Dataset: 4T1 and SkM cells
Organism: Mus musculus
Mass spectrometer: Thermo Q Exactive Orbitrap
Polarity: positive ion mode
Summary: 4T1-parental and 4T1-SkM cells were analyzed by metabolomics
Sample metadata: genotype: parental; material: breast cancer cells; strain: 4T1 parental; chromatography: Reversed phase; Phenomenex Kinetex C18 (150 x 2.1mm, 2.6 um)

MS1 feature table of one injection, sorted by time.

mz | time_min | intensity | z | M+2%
96.972 | 3.82 | 9.3e4 | - | -
203.022 | 3.83 | 3.9e5 | - | -
129.525 | 3.83 | 3.3e5 | - | -
116.015 | 3.83 | 3.1e5 | - | -
191.014 | 3.83 | 2.8e5 | - | -
203.971 | 3.83 | 1.9e5 | - | -
103.507 | 3.83 | 1.4e5 | - | -
105.016 | 3.83 | 1.4e5 | - | -
100.014 | 3.83 | 1.4e5 | - | -
196.993 | 3.84 | 4.2e5 | - | -
154.486 | 3.84 | 3.4e5 | - | -
248.056 | 3.84 | 2.5e5 | - | -
108.523 | 3.84 | 2.3e5 | - | -
175.960 | 3.84 | 1.4e5 | - | -
202.509 | 3.84 | 3.6e5 | - | -
117.024 | 3.84 | 3.6e5 | - | -
225.029 | 3.84 | 2.8e5 | - | -
184.003 | 3.84 | 2.7e5 | - | -
326.937 | 3.84 | 2.6e5 | - | -
218.984 | 3.84 | 2.5e5 | - | -
189.489 | 3.84 | 2.3e5 | - | -
193.999 | 3.84 | 2.2e5 | - | -
173.956 | 3.84 | 2.2e5 | - | -
159.983 | 3.84 | 2.2e5 | - | -
175.954 | 3.84 | 1.8e5 | - | -
341.923 | 3.84 | 1.7e5 | - | -
207.501 | 3.84 | 1.6e5 | - | -
142.967 | 3.84 | 1.4e5 | - | -
137.539 | 3.84 | 1.2e5 | - | -
132.055 | 3.84 | 9.9e4 | - | -
212.986 | 3.85 | 3.9e5 | - | -
140.011 | 3.85 | 3.0e5 | - | -
102.066 | 3.85 | 2.8e5 | - | -
171.959 | 3.85 | 2.7e5 | - | -
238.943 | 3.85 | 2.1e5 | - | -
125.964 | 3.85 | 2.0e5 | - | -
163.491 | 3.85 | 1.9e5 | - | -
269.201 | 3.85 | 1.5e5 | - | -
126.030 | 3.85 | 1.5e5 | - | -
310.857 | 3.85 | 1.4e5 | - | -
194.975 | 3.85 | 1.3e5 | - | -
108.524 | 3.85 | 1.3e5 | - | -
241.001 | 3.85 | 1.2e5 | - | -
125.956 | 3.85 | 1.2e5 | - | -
243.883 | 3.85 | 1.2e5 | - | -
151.980 | 3.85 | 9.2e4 | - | -
451.164 | 3.86 | 1.6e5 | - | -
107.517 | 3.86 | 1.2e5 | - | -
144.066 | 3.86 | 1.0e5 | - | -
279.969 | 3.86 | 2.3e5 | - | -
285.909 | 3.86 | 2.3e5 | - | -
249.913 | 3.87 | 2.5e5 | - | -
354.931 | 3.87 | 2.4e5 | - | -
281.913 | 3.87 | 2.3e5 | - | -
199.029 | 3.87 | 1.9e5 | - | -
72.081 | 3.87 | 1.5e5 | - | -
169.089 | 3.87 | 1.4e5 | - | -
113.518 | 3.87 | 2.3e5 | - | -
146.081 | 3.87 | 1.3e5 | - | -
295.918 | 3.87 | 8.8e4 | - | -
140.011 | 3.88 | 3.4e5 | - | -
147.031 | 3.88 | 3.4e5 | - | -
354.840 | 3.88 | 1.9e5 | - | -
194.096 | 3.89 | 3.8e5 | - | -
307.964 | 3.89 | 3.0e5 | - | -
254.915 | 3.89 | 2.8e5 | - | -
295.941 | 3.89 | 2.3e5 | - | -
211.135 | 3.89 | 2.1e5 | - | -
139.996 | 3.89 | 1.9e5 | - | -
225.987 | 3.89 | 1.3e5 | - | -
214.982 | 3.89 | 1.3e5 | - | -
209.120 | 3.90 | 1.7e5 | - | -
183.985 | 3.91 | 3.7e5 | - | -
89.002 | 3.91 | 1.2e5 | - | -
138.991 | 3.91 | 1.2e5 | - | -
199.975 | 3.91 | 4.1e5 | - | -
241.001 | 3.91 | 1.8e5 | - | -
190.967 | 3.92 | 1.6e5 | - | -
310.854 | 3.92 | 1.3e5 | - | -
270.886 | 3.92 | 1.6e5 | - | -
126.955 | 3.92 | 1.4e5 | - | -
214.987 | 3.93 | 3.6e5 | - | -
107.517 | 3.93 | 2.0e5 | - | -
183.982 | 3.93 | 1.9e5 | - | -
122.964 | 3.94 | 2.1e5 | - | -
137.046 | 3.94 | 1.1e5 | - | -
150.112 | 3.94 | 4.3e5 | - | -
102.091 | 3.94 | 4.1e5 | - | -
72.937 | 3.94 | 3.8e5 | - | -
308.857 | 3.94 | 2.3e5 | - | -
194.985 | 3.94 | 9.8e4 | - | -
222.016 | 3.95 | 4.0e5 | - | -
129.536 | 3.95 | 3.9e5 | - | -
326.920 | 3.95 | 3.7e5 | - | -
90.005 | 3.95 | 2.6e5 | - | -
98.016 | 3.95 | 2.0e5 | - | -
133.927 | 3.95 | 1.9e5 | - | -
86.096 | 3.95 | 1.9e5 | - | -
331.915 | 3.95 | 1.7e5 | - | -
714.641 | 3.95 | 1.6e5 | - | -
285.399 | 3.95 | 1.4e5 | - | -
100.932 | 3.95 | 1.4e5 | - | -
169.006 | 3.95 | 3.0e5 | - | -
242.022 | 3.96 | 1.5e5 | - | -
171.034 | 3.96 | 1.3e5 | - | -
234.459 | 3.96 | 2.5e5 | - | -
163.491 | 3.96 | 2.2e5 | - | -
118.028 | 3.96 | 1.8e5 | - | -
67.996 | 3.96 | 1.8e5 | - | -
127.023 | 3.96 | 1.7e5 | - | -
147.984 | 3.96 | 1.2e5 | - | -
227.010 | 3.96 | 8.0e4 | - | -
249.434 | 3.97 | 1.2e5 | - | -
114.961 | 3.97 | 9.7e4 | - | -
198.010 | 3.97 | 8.5e4 | - | -
277.859 | 3.97 | 1.3e5 | - | -
271.916 | 3.98 | 4.1e5 | - | -
461.813 | 3.98 | 1.6e5 | - | -
138.991 | 3.98 | 1.6e5 | - | -
129.959 | 3.98 | 1.3e5 | - | -
112.955 | 3.98 | 1.3e5 | - | -
316.891 | 3.98 | 1.2e5 | - | -
238.462 | 3.98 | 1.2e5 | - | -
106.029 | 3.98 | 1.2e5 | - | -
219.976 | 3.98 | 9.3e4 | - | -
153.998 | 3.98 | 3.5e5 | - | -
114.066 | 3.98 | 1.8e5 | - | -
327.918 | 3.98 | 1.7e5 | - | -
146.081 | 3.98 | 1.6e5 | - | -
89.002 | 3.98 | 1.5e5 | - | -
197.013 | 3.98 | 1.4e5 | - | -
223.014 | 3.98 | 1.1e5 | - | -
181.993 | 3.99 | 2.0e5 | - | -
141.014 | 3.99 | 1.3e5 | - | -
285.893 | 3.99 | 1.3e5 | - | -
199.000 | 3.99 | 1.3e5 | - | -
102.128 | 3.99 | 1.2e5 | - | -
108.523 | 3.99 | 1.2e5 | - | -
213.946 | 3.99 | 1.5e5 | - | -
143.959 | 3.99 | 1.1e5 | - | -
178.026 | 3.99 | 8.2e4 | - | -
163.984 | 3.99 | 7.8e4 | - | -
104.071 | 3.99 | 7.3e4 | - | -
96.961 | 4.00 | 3.9e5 | - | -
103.955 | 4.00 | 1.2e5 | - | -
184.485 | 4.00 | 2.0e5 | - | -
779.609 | 4.01 | 1.2e5 | - | -
95.044 | 4.01 | 1.8e5 | - | -
69.495 | 4.01 | 1.3e5 | - | -
132.004 | 4.01 | 1.3e5 | - | -
247.468 | 4.01 | 1.1e5 | - | -
142.967 | 4.01 | 1.1e5 | - | -
147.984 | 4.01 | 1.0e5 | - | -
208.971 | 4.01 | 8.3e4 | - | -
150.128 | 4.01 | 7.9e4 | - | -
179.991 | 4.02 | 1.2e5 | - | -
162.983 | 4.02 | 8.8e4 | - | -
171.034 | 4.03 | 1.7e5 | - | -
80.049 | 4.03 | 9.6e4 | - | -
194.139 | 4.03 | 9.3e4 | - | -
109.987 | 4.03 | 9.2e4 | - | -
705.221 | 4.03 | 8.9e4 | - | -
114.558 | 4.03 | 8.0e4 | - | -
115.522 | 4.03 | 6.6e4 | - | -
69.495 | 4.04 | 1.0e5 | - | -
206.020 | 4.04 | 9.7e4 | - | -
125.071 | 4.04 | 9.3e4 | - | -
219.976 | 4.04 | 6.5e4 | - | -
72.937 | 4.05 | 4.0e5 | - | -
142.986 | 4.05 | 8.0e4 | - | -
113.035 | 4.05 | 1.6e5 | - | -
131.023 | 4.05 | 1.4e5 | - | -
108.517 | 4.05 | 1.0e5 | - | -
326.936 | 4.05 | 9.9e4 | - | -
223.014 | 4.05 | 9.5e4 | - | -
202.016 | 4.06 | 1.4e5 | - | -
150.988 | 4.06 | 8.7e4 | - | -
102.128 | 4.06 | 8.4e4 | - | -
252.174 | 4.06 | 5.7e4 | - | -
106.086 | 4.06 | 3.9e5 | - | -
189.980 | 4.06 | 1.6e5 | - | -
188.457 | 4.06 | 1.5e5 | - | -
89.002 | 4.06 | 1.3e5 | - | -
209.946 | 4.06 | 1.2e5 | - | -
263.057 | 4.06 | 9.9e4 | - | -
199.000 | 4.06 | 9.4e4 | - | -
109.042 | 4.06 | 8.5e4 | - | -
98.060 | 4.06 | 6.2e4 | - | -
98.016 | 4.07 | 1.7e5 | - | -
105.954 | 4.07 | 8.1e4 | - | -
136.022 | 4.07 | 6.9e4 | - | -
255.232 | 4.07 | 6.3e4 | - | -
127.972 | 4.07 | 1.2e5 | - | -
126.030 | 4.07 | 7.3e4 | - | -
109.989 | 4.08 | 9.8e4 | - | -
96.515 | 4.08 | 9.2e4 | - | -
101.984 | 4.08 | 8.2e4 | - | -
145.954 | 4.08 | 5.0e4 | - | -
91.504 | 4.09 | 3.9e5 | - | -
183.982 | 4.09 | 1.7e5 | - | -
118.047 | 4.09 | 1.2e5 | - | -
191.978 | 4.09 | 9.6e4 | - | -
283.263 | 4.09 | 8.2e4 | - | -
191.001 | 4.09 | 7.5e4 | - | -
247.467 | 4.09 | 7.2e4 | - | -
145.929 | 4.09 | 6.6e4 | - | -
156.994 | 4.09 | 2.9e5 | - | -
108.015 | 4.09 | 2.0e5 | - | -
119.037 | 4.09 | 1.3e5 | - | -
188.512 | 4.09 | 1.1e5 | - | -
172.994 | 4.09 | 1.0e5 | - | -
143.040 | 4.10 | 3.7e5 | - | -
190.993 | 4.10 | 3.4e5 | - | -
108.961 | 4.10 | 1.0e5 | - | -
220.462 | 4.10 | 8.6e4 | - | -
181.048 | 4.10 | 7.2e4 | - | -
313.946 | 4.10 | 6.1e4 | - | -
170.001 | 4.10 | 5.8e4 | - | -
249.938 | 4.11 | 1.9e5 | - | -
300.920 | 4.11 | 1.7e5 | - | -
286.892 | 4.11 | 1.1e5 | - | -
209.043 | 4.11 | 1.1e5 | - | -
129.524 | 4.11 | 8.0e4 | - | -
142.983 | 4.11 | 7.7e4 | - | -
98.995 | 4.11 | 6.3e4 | - | -
89.003 | 4.12 | 1.2e5 | - | -
77.001 | 4.12 | 1.0e5 | - | -
185.007 | 4.12 | 5.1e4 | - | -
201.983 | 4.13 | 3.0e5 | - | -
142.962 | 4.13 | 2.3e5 | - | -
138.480 | 4.13 | 2.3e5 | - | -
173.956 | 4.13 | 1.9e5 | - | -
193.989 | 4.13 | 1.6e5 | - | -
138.988 | 4.13 | 1.5e5 | - | -
94.545 | 4.13 | 1.3e5 | - | -
126.536 | 4.13 | 1.1e5 | - | -
277.859 | 4.13 | 8.9e4 | - | -
126.989 | 4.13 | 8.6e4 | - | -
157.974 | 4.13 | 7.1e4 | - | -
195.122 | 4.13 | 5.7e4 | - | -
225.987 | 4.13 | 2.5e5 | - | -
156.976 | 4.13 | 1.9e5 | - | -
82.022 | 4.13 | 1.6e5 | - | -
129.951 | 4.13 | 9.7e4 | - | -
259.894 | 4.13 | 7.6e4 | - | -
197.001 | 4.14 | 2.9e5 | - | -
125.964 | 4.14 | 1.7e5 | - | -
167.982 | 4.14 | 1.6e5 | - | -
221.994 | 4.14 | 1.2e5 | - | -
189.489 | 4.14 | 9.0e4 | - | -
97.534 | 4.14 | 6.6e4 | - | -
220.935 | 4.14 | 2.1e5 | - | -
302.896 | 4.14 | 1.9e5 | - | -
277.965 | 4.14 | 1.8e5 | - | -
274.901 | 4.14 | 1.2e5 | - | -
83.517 | 4.14 | 9.4e4 | - | -
146.973 | 4.14 | 8.9e4 | - | -
271.894 | 4.14 | 8.7e4 | - | -
179.991 | 4.14 | 8.0e4 | - | -
162.472 | 4.14 | 7.1e4 | - | -
208.971 | 4.14 | 6.3e4 | - | -
91.008 | 4.14 | 6.0e4 | - | -
140.015 | 4.14 | 5.4e4 | - | -
115.017 | 4.15 | 1.2e5 | - | -
170.981 | 4.15 | 1.0e5 | - | -
332.886 | 4.15 | 9.8e4 | - | -
217.954 | 4.15 | 8.8e4 | - | -
163.984 | 4.15 | 8.5e4 | - | -
245.993 | 4.15 | 8.3e4 | - | -
293.855 | 4.15 | 8.0e4 | - | -
292.867 | 4.15 | 7.5e4 | - | -
142.123 | 4.15 | 6.4e4 | - | -
288.890 | 4.15 | 6.3e4 | - | -
227.451 | 4.15 | 5.8e4 | - | -
184.961 | 4.15 | 2.7e5 | - | -
258.886 | 4.15 | 2.3e5 | - | -
191.962 | 4.15 | 7.4e4 | - | -
249.970 | 4.15 | 7.3e4 | - | -
190.003 | 4.15 | 7.0e4 | - | -
248.901 | 4.15 | 6.6e4 | - | -
214.003 | 4.16 | 4.0e5 | - | -
127.967 | 4.16 | 3.6e5 | - | -
126.955 | 4.16 | 2.8e5 | - | -
173.988 | 4.16 | 2.8e5 | - | -
153.011 | 4.16 | 2.1e5 | - | -
296.859 | 4.16 | 1.5e5 | - | -
82.022 | 4.16 | 1.5e5 | - | -
120.015 | 4.16 | 1.0e5 | - | -
145.929 | 4.16 | 9.6e4 | - | -
148.475 | 4.16 | 9.1e4 | - | -
172.990 | 4.16 | 8.0e4 | - | -
168.986 | 4.16 | 6.0e4 | - | -
404.816 | 4.16 | 2.6e5 | - | -
275.888 | 4.16 | 1.5e5 | - | -
449.813 | 4.16 | 1.2e5 | - | -
234.459 | 4.16 | 1.1e5 | - | -
246.861 | 4.16 | 9.6e4 | - | -
359.818 | 4.16 | 8.5e4 | - | -
176.499 | 4.16 | 8.3e4 | - | -
131.025 | 4.16 | 7.5e4 | - | -
132.065 | 4.16 | 5.8e4 | - | -
110.116 | 4.16 | 5.1e4 | - | -
104.522 | 4.16 | 4.9e4 | - | -
84.057 | 4.17 | 3.9e5 | - | -
217.998 | 4.17 | 2.6e5 | - | -
189.959 | 4.17 | 2.3e5 | - | -
99.514 | 4.17 | 2.2e5 | - | -
206.938 | 4.17 | 1.2e5 | - | -
94.547 | 4.17 | 8.9e4 | - | -
209.946 | 4.17 | 8.2e4 | - | -
131.552 | 4.17 | 5.4e4 | - | -
169.997 | 4.17 | 3.7e5 | - | -
159.965 | 4.17 | 2.3e5 | - | -
187.960 | 4.17 | 1.8e5 | - | -
241.998 | 4.17 | 1.3e5 | - | -
160.097 | 4.17 | 9.2e4 | - | -
191.956 | 4.17 | 8.5e4 | - | -
104.532 | 4.17 | 7.5e4 | - | -
371.933 | 4.17 | 7.1e4 | - | -
138.988 | 4.18 | 1.9e5 | - | -
170.469 | 4.18 | 1.5e5 | - | -
109.989 | 4.18 | 1.3e5 | - | -
89.011 | 4.18 | 1.2e5 | - | -
238.927 | 4.18 | 1.1e5 | - | -
141.014 | 4.18 | 7.5e4 | - | -
115.028 | 4.18 | 5.4e4 | - | -
288.919 | 4.18 | 1.8e5 | - | -
260.924 | 4.18 | 9.3e4 | - | -
305.892 | 4.18 | 7.0e4 | - | -
104.512 | 4.18 | 5.4e4 | - | -
116.030 | 4.18 | 4.5e4 | - | -
162.998 | 4.19 | 3.3e5 | - | -
305.900 | 4.19 | 1.1e5 | - | -
129.954 | 4.19 | 9.3e4 | - | -
306.892 | 4.19 | 8.7e4 | - | -
199.180 | 4.19 | 7.7e4 | - | -
210.932 | 4.19 | 6.3e4 | - | -
110.045 | 4.19 | 4.3e4 | - | -
159.962 | 4.19 | 1.9e5 | - | -
117.934 | 4.19 | 1.5e5 | - | -
112.955 | 4.19 | 1.3e5 | - | -
247.467 | 4.19 | 6.9e4 | - | -
198.996 | 4.19 | 6.9e4 | - | -
73.532 | 4.19 | 6.6e4 | - | -
108.961 | 4.19 | 5.9e4 | - | -
94.065 | 4.19 | 5.4e4 | - | -
155.974 | 4.20 | 2.0e5 | - | -
103.955 | 4.20 | 6.9e4 | - | -
303.883 | 4.21 | 2.4e5 | - | -
89.002 | 4.21 | 8.2e4 | - | -
170.978 | 4.21 | 5.3e4 | - | -
162.983 | 4.21 | 7.2e4 | - | -
242.891 | 4.21 | 6.6e4 | - | -
190.979 | 4.21 | 6.1e4 | - | -
179.991 | 4.21 | 6.0e4 | - | -
201.972 | 4.21 | 5.2e4 | - | -
118.050 | 4.21 | 4.5e4 | - | -
141.091 | 4.22 | 5.1e4 | - | -
236.938 | 4.22 | 2.4e5 | - | -
160.965 | 4.22 | 9.7e4 | - | -
199.000 | 4.22 | 8.6e4 | - | -
290.913 | 4.22 | 7.5e4 | - | -
128.971 | 4.22 | 6.8e4 | - | -
190.988 | 4.22 | 6.0e4 | - | -
98.995 | 4.22 | 5.7e4 | - | -
138.991 | 4.23 | 2.7e5 | - | -
316.914 | 4.23 | 1.0e5 | - | -
127.979 | 4.23 | 8.3e4 | - | -
133.105 | 4.23 | 6.7e4 | - | -
175.957 | 4.23 | 6.1e4 | - | -
159.989 | 4.23 | 5.4e4 | - | -
188.960 | 4.23 | 4.9e4 | - | -
608.088 | 4.23 | 3.9e4 | - | -
85.048 | 4.23 | 8.4e4 | - | -
267.901 | 4.23 | 6.4e4 | - | -
105.016 | 4.23 | 5.6e4 | - | -
136.022 | 4.23 | 5.6e4 | - | -
126.989 | 4.24 | 7.7e4 | - | -
250.147 | 4.24 | 6.0e4 | - | -
69.994 | 4.24 | 5.9e4 | - | -
209.042 | 4.24 | 5.1e4 | - | -
254.949 | 4.24 | 5.0e4 | - | -
230.982 | 4.24 | 1.6e5 | - | -
89.001 | 4.24 | 8.2e4 | - | -
106.029 | 4.25 | 7.0e4 | - | -
98.016 | 4.25 | 1.8e5 | - | -
191.001 | 4.25 | 8.4e4 | - | -
181.996 | 4.25 | 6.4e4 | - | -
78.500 | 4.25 | 5.4e4 | - | -
224.996 | 4.26 | 1.2e5 | - | -
126.030 | 4.26 | 7.0e4 | - | -
313.928 | 4.26 | 5.9e4 | - | -
324.217 | 4.26 | 5.5e4 | - | -
277.859 | 4.26 | 4.9e4 | - | -
96.961 | 4.26 | 4.0e5 | - | -
303.058 | 4.26 | 1.3e5 | - | -
173.001 | 4.26 | 1.1e5 | - | -
139.998 | 4.26 | 9.0e4 | - | -
91.024 | 4.26 | 6.6e4 | - | -
286.891 | 4.26 | 4.9e4 | - | -
